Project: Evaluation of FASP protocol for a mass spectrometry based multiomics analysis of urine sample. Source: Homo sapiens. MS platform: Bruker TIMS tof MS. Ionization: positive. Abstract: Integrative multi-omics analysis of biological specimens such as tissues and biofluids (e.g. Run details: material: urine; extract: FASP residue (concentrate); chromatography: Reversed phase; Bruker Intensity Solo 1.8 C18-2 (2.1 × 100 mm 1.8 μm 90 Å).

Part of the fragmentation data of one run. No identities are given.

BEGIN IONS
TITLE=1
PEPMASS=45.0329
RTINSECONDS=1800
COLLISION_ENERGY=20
43.0175 999
END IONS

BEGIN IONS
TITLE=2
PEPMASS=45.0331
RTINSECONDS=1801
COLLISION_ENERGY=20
44.9785 999
END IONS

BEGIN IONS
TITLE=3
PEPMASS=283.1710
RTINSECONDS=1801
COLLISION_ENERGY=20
45.0325 504
45.0417 625
57.0684 999
62.9338 504
69.0694 252
108.0341 84
133.0843 401
162.9908 486
254.1142 84
END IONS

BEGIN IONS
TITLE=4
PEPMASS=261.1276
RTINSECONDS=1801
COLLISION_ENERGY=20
201.8465 150
215.7761 150
227.0241 150
261.1300 999
END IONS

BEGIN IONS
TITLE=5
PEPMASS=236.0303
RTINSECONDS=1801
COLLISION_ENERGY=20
60.9869 999
89.0540 114
163.9675 114
195.0167 607
212.8448 114
END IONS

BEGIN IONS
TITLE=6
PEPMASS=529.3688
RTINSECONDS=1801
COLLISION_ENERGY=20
45.0334 999
54.0778 166
140.8474 166
150.0240 166
266.1418 166
291.2319 888
336.1294 166
344.8530 166
390.8489 814
392.3456 166
529.3640 240
END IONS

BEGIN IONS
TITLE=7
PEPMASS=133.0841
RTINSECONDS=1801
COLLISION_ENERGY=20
74.4986 999
107.1505 999
128.8731 999
END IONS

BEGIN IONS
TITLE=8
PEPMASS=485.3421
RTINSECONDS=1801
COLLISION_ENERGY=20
82.1068 176
85.1004 999
133.0842 627
145.0529 176
165.0888 392
209.1261 646
284.2446 176
297.7133 176
392.7099 176
440.9054 176
461.1655 176
END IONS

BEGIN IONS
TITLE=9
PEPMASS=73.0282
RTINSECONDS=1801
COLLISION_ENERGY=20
45.5739 250
55.9358 999
END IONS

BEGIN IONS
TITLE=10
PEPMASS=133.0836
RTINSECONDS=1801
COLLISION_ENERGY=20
55.9337 999
90.7812 176
92.7990 176
END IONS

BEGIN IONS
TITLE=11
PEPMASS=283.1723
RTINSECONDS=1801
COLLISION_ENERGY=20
45.0330 999
45.0449 202
55.0552 327
56.0497 384
57.0679 461
98.9823 86
100.0737 586
178.1048 259
242.2473 86
243.7615 86
END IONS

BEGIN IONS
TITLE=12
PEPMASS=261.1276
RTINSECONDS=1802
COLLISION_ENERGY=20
40.9444 300
105.9693 300
123.0801 733
168.0214 300
188.8541 866
261.1292 999
END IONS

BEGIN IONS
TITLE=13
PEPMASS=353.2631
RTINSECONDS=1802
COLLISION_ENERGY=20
43.0538 999
45.0325 397
57.9257 66
109.0854 66
149.0822 66
159.0776 125
227.1375 279
229.9653 66
279.0956 66
322.0790 66
347.0807 66
END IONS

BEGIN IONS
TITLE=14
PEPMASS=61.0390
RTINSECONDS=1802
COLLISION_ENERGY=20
52.4353 999
END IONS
